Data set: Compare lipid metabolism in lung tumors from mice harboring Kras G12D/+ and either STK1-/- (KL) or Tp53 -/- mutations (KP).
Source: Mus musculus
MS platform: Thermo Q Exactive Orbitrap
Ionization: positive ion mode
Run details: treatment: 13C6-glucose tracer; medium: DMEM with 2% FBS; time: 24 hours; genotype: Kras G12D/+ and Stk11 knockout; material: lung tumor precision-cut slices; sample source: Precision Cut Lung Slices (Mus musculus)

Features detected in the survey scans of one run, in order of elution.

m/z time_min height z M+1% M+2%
927.741 15.68 4.8e6 - - -
742.649 15.68 2.3e6 - - -
923.730 15.68 1.0e6 - - -
878.789 15.70 1.1e7 - - -
889.826 15.70 2.7e6 - - -
694.635 15.70 2.2e6 1 52 -
732.613 15.70 1.9e6 1 50 59
735.623 15.70 1.3e6 - - -
937.836 15.70 1.2e6 1 59 82
930.750 15.71 6.1e6 1 69 -
878.728 15.71 6.0e6 1 44 -
823.678 15.71 5.9e6 1 57 -
996.801 15.71 5.5e6 - - -
886.816 15.71 4.9e6 - - -
881.799 15.71 4.1e6 - - -
928.743 15.71 3.2e6 - - -
999.811 15.71 3.1e6 - - -
893.699 15.71 2.2e6 1 65 25
935.827 15.71 1.6e6 - - -
737.630 15.71 1.4e6 1 59 58
891.833 15.71 1.4e6 - - -
1022.729 15.71 1.3e6 1 34 -
933.822 15.71 1.2e6 - - -
736.627 15.71 1.1e6 - - -
768.649 15.71 1.1e6 1 50 -
931.815 15.72 1.1e6 - - -
998.810 15.73 1.6e6 - - -
887.819 15.73 4.3e6 - - -
1021.725 15.73 1.7e6 - - -
1019.779 15.73 1.4e6 1 37 -
837.729 15.73 1.3e6 1 66 -
845.733 15.74 1.8e6 - - -
802.690 15.74 1.1e6 1 39 -
943.715 15.74 1.1e6 - - -
898.725 15.74 9.2e5 1 54 -
599.503 15.77 1.9e6 1 38 -
1469.021 15.77 1.9e6 1 94 -
1451.995 15.77 1.6e6 - - -
865.761 15.77 9.4e5 - - -
1454.002 15.77 9.3e5 - - -
847.679 15.79 2.7e6 1 54 17
601.519 15.79 1.2e6 - - -
895.806 15.79 1.2e6 - - -
717.643 15.80 1.2e6 - - -
932.845 15.80 2.0e6 1 54 -
1452.998 15.80 1.2e6 - - -
713.630 15.81 3.0e6 1 59 88
708.613 15.81 2.9e6 1 49 45
712.626 15.81 2.2e6 - - -
817.710 15.81 1.1e6 - - -
780.743 15.82 1.3e6 1 55 -
711.623 15.83 2.1e6 - - -
714.603 15.85 1.6e6 1 53 54
652.624 15.85 1.2e6 1 47 -
928.832 15.87 9.1e6 1 60 31
931.842 15.87 3.0e6 - - -
934.879 15.87 1.2e6 - - -
824.655 15.87 5.9e6 1 67 21
939.774 15.87 1.2e6 1 68 -
744.649 15.89 1.1e6 1 59 -
899.709 15.90 2.8e6 - - -
886.786 15.90 9.4e5 - - -
935.882 15.90 9.1e5 - - -
857.769 15.91 2.6e6 1 66 -
963.774 15.91 1.1e6 1 59 -
769.710 15.91 9.6e5 - - -
947.708 15.92 4.2e6 1 69 25
870.843 15.92 1.6e6 - - -
509.493 15.92 1.4e6 1 32 -
900.712 15.93 1.6e6 - - -
874.857 15.94 1.7e6 - - -
856.765 15.94 3.2e6 - - -
963.684 15.94 1.1e6 - - -
878.871 15.94 1.1e6 - - -
873.712 15.96 1.3e6 - - -
858.742 15.97 2.7e6 - - -
877.866 15.97 2.1e6 - - -
1682.516 15.98 1.2e6 1 123 72
866.799 15.98 1.0e6 - - -
865.795 15.98 9.8e5 - - -
857.799 15.99 1.1e7 - - -
897.758 15.99 4.3e6 1 28 18
813.684 15.99 4.2e6 1 58 -
872.709 15.99 3.9e6 - - -
720.650 15.99 2.5e6 1 49 18
879.874 15.99 1.6e6 1 52 39
811.668 15.99 1.3e6 - - -
867.833 16.00 4.9e6 1 57 -
578.513 16.00 4.3e6 1 39 11
871.846 16.00 3.0e6 1 59 106
554.513 16.00 2.2e6 - - -
889.668 16.00 2.0e6 - - -
551.503 16.00 1.9e6 - - -
966.755 16.00 1.4e6 - - -
853.726 16.00 7.5e6 - - -
874.696 16.00 4.5e6 - - -
875.859 16.00 3.0e6 1 54 -
869.699 16.00 1.8e6 1 73 -
1686.531 16.00 1.1e6 1 75 41
1690.482 16.00 9.6e5 1 86 -
858.803 16.01 7.8e6 - - -
576.507 16.01 1.3e6 - - -
873.693 16.04 7.9e6 - - -
866.830 16.04 5.1e6 - - -
575.503 16.04 3.0e6 - - -
875.700 16.04 1.3e6 - - -
890.670 16.04 1.2e6 1 36 -
729.636 16.04 1.2e6 - - -
871.747 16.05 5.8e6 - - -
666.675 16.05 2.9e6 1 43 34
716.618 16.05 1.0e6 - - -
699.595 16.07 3.3e6 1 40 -
728.634 16.07 2.0e6 - - -
838.812 16.07 1.2e6 - - -
727.565 16.12 1.0e7 1 51 15
830.723 16.12 5.1e6 1 59 -
749.547 16.12 1.6e6 - - -
839.744 16.12 1.3e6 - - -
947.772 16.12 1.2e6 - - -
839.815 16.12 1.2e6 - - -
933.731 16.12 1.1e6 1 77 -
994.330 16.12 9.4e5 1 73 -
836.807 16.13 4.8e6 - - -
928.775 16.14 1.1e7 1 68 -
954.754 16.14 1.9e6 1 66 -
537.524 16.15 1.0e6 1 43 -
1042.785 16.18 1.8e6 1 88 39
891.775 16.18 1.4e6 1 54 -
563.539 16.18 1.2e6 - - -
837.810 16.19 3.0e6 - - -
923.709 16.20 8.0e6 - - -
939.683 16.21 2.0e6 - - -
700.657 16.21 1.1e6 - - -
1013.698 16.22 1.9e6 1 71 36
666.685 16.22 1.2e6 1 54 70
696.735 16.23 1.1e6 1 53 81
685.699 16.23 9.3e5 - - -
682.688 16.24 1.8e6 1 51 -
553.498 16.24 1.4e6 - - -
664.678 16.24 1.4e6 1 53 -
686.702 16.25 1.3e6 1 47 -
692.722 16.25 9.7e5 1 54 104
921.762 16.26 7.5e6 - - -
570.524 16.26 3.1e6 1 45 -
684.695 16.26 2.3e6 - - -
622.649 16.26 2.2e6 1 43 24
940.686 16.26 1.4e6 - - -
997.725 16.27 7.4e6 1 68 26
924.712 16.28 5.5e6 - - -
640.678 16.28 3.1e6 1 45 72
913.795 16.28 1.2e6 - - -
644.691 16.28 1.0e6 1 44 -
915.775 16.28 1.3e6 - - -
983.872 16.28 1.1e6 - - -
881.741 16.30 2.8e6 - - -
547.472 16.30 1.7e6 - - -
599.503 16.30 1.1e6 - - -
947.709 16.31 5.9e6 1 58 -
925.714 16.31 1.8e6 - - -
917.850 16.31 9.9e5 - - -
907.815 16.32 1.7e6 - - -
998.817 16.32 1.4e6 - - -
712.602 16.33 1.8e6 1 63 -
1002.830 16.33 1.0e6 - - -
914.837 16.34 2.3e6 - - -
865.667 16.35 3.3e6 1 53 17
909.822 16.35 2.5e6 - - -
954.820 16.35 2.1e6 - - -
874.750 16.35 1.8e6 1 58 -
963.684 16.35 1.2e6 1 68 31
827.712 16.35 1.2e6 1 55 -
916.844 16.35 1.1e6 - - -
908.819 16.35 1.5e6 - - -
904.805 16.38 7.8e6 1 37 19
953.757 16.38 1.3e6 - - -
886.760 16.38 1.3e6 - - -
611.597 16.38 1.0e6 1 41 -
906.750 16.39 9.0e6 1 63 22
907.842 16.39 7.5e6 1 60 35
910.822 16.39 7.3e6 1 89 42
918.809 16.39 5.3e6 1 65 25
915.841 16.39 2.2e6 - - -
851.699 16.39 2.1e6 1 21 -
956.767 16.39 2.0e6 1 58 -
922.725 16.39 1.9e6 1 31 -
811.679 16.39 9.3e5 - - -
903.740 16.40 6.2e6 1 64 -
874.725 16.40 1.3e6 - - -
589.516 16.40 1.1e6 1 50 -
1001.826 16.41 1.6e6 - - -
950.808 16.41 5.7e6 - - -
913.833 16.41 4.0e6 - - -
865.759 16.41 1.1e6 1 64 -
773.662 16.42 3.9e6 1 65 17
601.519 16.45 1.1e6 1 46 -
1471.037 16.45 9.9e5 - - -
687.623 16.46 1.4e6 - - -
999.821 16.46 1.1e6 - - -
684.613 16.48 2.1e6 1 49 52
523.472 16.48 1.6e6 - - -
922.768 16.48 4.7e6 - - -
771.716 16.48 3.0e6 - - -
689.630 16.48 1.5e6 1 48 87
977.756 16.48 1.5e6 1 85 -
688.627 16.48 1.1e6 - - -
789.636 16.48 9.2e5 - - -
931.806 16.48 9.2e5 - - -
976.813 16.49 6.0e6 1 37 -
1132.313 16.49 1.2e6 - - -
975.810 16.52 1.1e7 - - -
1128.315 16.52 2.7e6 1 109 107
923.772 16.53 2.7e6 1 24 -
980.766 16.54 1.0e6 - - -
967.819 16.57 9.2e5 - - -
529.498 16.58 4.5e6 1 37 8
546.524 16.59 4.8e6 1 33 9
989.698 16.61 2.5e6 1 80 -
901.717 16.61 1.8e6 1 26 -
973.724 16.62 1.0e7 1 71 26
971.779 16.62 7.7e6 - - -
1010.792 16.62 1.1e6 - - -
955.794 16.63 8.2e6 - - -
844.685 16.63 1.8e6 - - -
593.586 16.63 1.8e6 1 47 23
998.778 16.63 1.0e6 - - -
628.623 16.65 2.2e6 1 48 13
696.649 16.65 1.5e6 1 48 -
714.642 16.65 9.3e5 - - -
699.660 16.65 9.2e5 1 55 -
954.790 16.66 1.1e7 - - -
863.691 16.66 9.3e6 1 64 -
931.757 16.66 3.3e6 - - -
611.597 16.66 1.9e6 1 33 -
886.676 16.66 1.6e6 1 30 -
638.587 16.66 1.3e6 1 56 -
908.790 16.66 1.3e6 1 70 -
843.808 16.66 1.2e6 - - -
959.745 16.66 1.1e6 - - -
857.742 16.69 3.2e6 - - -
865.697 16.69 2.0e6 - - -
883.785 16.69 2.5e6 - - -
784.644 16.69 1.2e6 - - -
841.802 16.70 5.8e6 1 55 -
930.754 16.70 5.0e6 - - -
956.797 16.70 2.7e6 1 47 19
885.672 16.70 2.0e6 - - -
787.654 16.70 1.1e6 1 78 45
661.613 16.70 1.0e6 1 55 -
1077.928 16.70 9.2e5 - - -
856.739 16.71 5.0e6 - - -
698.751 16.71 1.2e6 - - -
680.691 16.72 3.4e6 1 54 60
1020.792 16.72 2.8e6 1 30 -
713.639 16.72 1.7e6 - - -
885.731 16.72 1.4e6 - - -
700.758 16.72 1.0e6 1 49 68
692.732 16.72 9.5e5 1 58 -
881.778 16.73 9.0e6 - - -
830.759 16.73 4.2e6 - - -
684.704 16.73 1.7e6 1 55 -
884.757 16.73 1.5e6 - - -
884.787 16.73 1.2e6 1 39 -
1011.906 16.73 9.8e5 - - -
725.693 16.74 1.3e6 - - -
715.645 16.74 1.2e6 1 68 108
694.738 16.74 1.0e6 1 57 105
648.576 16.74 9.9e5 - - -
1018.785 16.76 9.4e6 - - -
686.711 16.76 1.9e6 1 60 85
710.629 16.76 1.6e6 1 54 39
916.686 16.76 1.4e6 - - -
936.776 16.76 9.5e5 - - -
882.781 16.76 2.9e6 - - -
867.776 16.77 1.6e6 - - -
924.764 16.77 1.0e6 1 59 -
831.762 16.78 2.7e6 - - -
642.618 16.78 1.0e6 - - -
647.573 16.79 2.1e6 - - -
1019.788 16.80 6.2e6 - - -
915.683 16.80 2.2e6 - - -
899.709 16.81 9.2e6 1 67 -
654.639 16.81 1.1e6 1 43 -
930.821 16.82 2.4e6 - - -
885.822 16.82 2.2e6 - - -
535.508 16.82 1.1e6 1 40 -
881.808 16.83 2.9e6 - - -
505.498 16.83 9.7e5 - - -
1008.895 16.84 2.5e6 - - -
923.709 16.85 7.5e6 - - -
882.751 16.86 7.3e6 - - -
883.814 16.86 2.2e6 1 71 -
522.524 16.86 1.3e6 - - -
879.741 16.87 6.5e6 1 61 23
929.818 16.87 5.6e6 - - -
891.841 16.87 1.7e6 - - -
882.811 16.87 1.7e6 - - -
955.850 16.87 1.5e6 - - -
924.713 16.88 5.5e6 1 30 -
888.831 16.88 1.7e6 - - -
890.837 16.89 1.2e6 - - -
886.824 16.89 1.6e6 - - -
839.780 16.93 4.5e6 1 52 -
883.754 16.93 4.2e6 - - -
836.769 16.93 2.8e6 1 73 28
887.828 16.93 2.6e6 - - -
898.725 16.93 1.4e6 1 49 -
853.728 16.93 1.0e6 - - -
875.710 16.94 9.8e6 1 60 -
891.684 16.94 2.2e6 1 59 -
889.835 16.94 2.1e6 - - -
954.846 16.94 2.1e6 - - -
957.857 16.94 1.2e6 - - -
722.665 16.95 2.1e6 1 54 -
573.487 16.95 1.4e6 1 56 -
900.763 16.95 1.3e6 1 67 23
599.503 16.95 1.2e6 - - -
824.712 16.96 1.2e6 1 59 -
889.795 16.96 9.8e5 - - -
718.649 16.97 7.6e6 - - -
877.716 16.97 1.9e6 - - -
906.781 16.97 1.5e6 1 26 -
895.714 16.98 1.1e6 - - -
760.644 16.98 1.0e6 1 58 39
908.761 16.99 1.6e6 - - -
906.754 17.01 7.5e6 - - -
904.775 17.01 7.1e6 - - -
719.653 17.01 4.0e6 1 33 -
1009.899 17.01 1.7e6 1 66 -
554.513 17.01 1.2e6 - - -
891.775 17.01 1.2e6 1 80 -
836.745 17.02 9.5e5 - - -
693.557 17.02 9.1e5 - - -
815.652 17.03 1.8e6 1 58 22
577.519 17.03 1.5e6 - - -
799.678 17.03 1.0e7 1 51 15
905.778 17.03 4.5e6 - - -
739.654 17.03 2.5e6 - - -
747.682 17.03 9.9e5 1 51 56
850.728 17.03 9.2e5 - - -
688.602 17.04 8.2e6 1 56 -
1572.416 17.04 1.2e6 1 56 33
550.491 17.04 1.1e6 - - -
907.757 17.05 4.7e6 - - -
521.456 17.06 2.0e6 - - -
824.733 17.06 1.8e6 1 59 -
820.730 17.06 1.8e6 1 32 -
740.658 17.06 1.4e6 1 66 47
736.645 17.06 1.3e6 - - -
524.475 17.06 1.2e6 1 24 -
745.675 17.06 9.5e5 - - -
911.788 17.07 9.6e5 - - -
890.670 17.08 2.9e6 - - -
690.609 17.08 1.0e6 - - -
549.487 17.10 2.6e6 - - -
798.735 17.10 1.7e6 - - -
743.668 17.10 9.5e5 - - -
978.830 17.10 2.6e6 - - -
975.820 17.10 2.1e6 - - -
910.785 17.10 1.7e6 - - -
1571.412 17.10 1.2e6 - - -
1000.744 17.10 1.1e6 - - -
898.748 17.13 2.4e6 1 71 -
889.667 17.14 4.3e6 - - -
913.796 17.14 2.2e6 1 62 -
979.834 17.14 1.4e6 - - -
523.472 17.15 2.8e6 - - -
910.761 17.16 1.7e6 1 52 -
948.783 17.17 2.3e6 - - -
807.762 17.17 1.4e6 - - -
977.827 17.18 3.7e6 - - -
986.792 17.18 1.3e6 1 80 -
746.665 17.18 1.2e6 1 48 -
966.702 17.19 2.3e6 1 40 12
748.527 17.19 9.2e5 1 49 -
965.698 17.22 3.4e6 - - -
897.763 17.23 8.2e6 - - -
924.765 17.23 1.3e6 - - -
680.655 17.23 1.2e6 1 57 -
623.503 17.23 9.7e5 1 59 -
974.779 17.24 1.7e6 1 74 -
974.817 17.26 3.1e6 - - -
976.822 17.27 1.2e6 - - -
806.759 17.28 2.2e6 - - -
1424.391 17.28 1.8e6 - - -
1001.826 17.28 1.4e6 1 66 -
885.846 17.28 1.3e6 - - -
898.769 17.29 6.8e6 - - -
998.818 17.29 2.3e6 - - -
901.716 17.29 2.0e6 1 23 -
929.757 17.29 1.6e6 - - -
726.618 17.29 9.8e5 1 64 -
899.772 17.31 3.9e6 1 26 -
1426.391 17.31 2.9e6 1 69 -
999.821 17.31 1.6e6 - - -
722.666 17.32 1.4e6 1 54 -
1425.392 17.34 2.6e6 - - -
1428.389 17.34 1.5e6 1 65 30
856.739 17.35 3.6e6 1 55 -
884.842 17.35 1.7e6 - - -
997.794 17.35 1.5e6 - - -
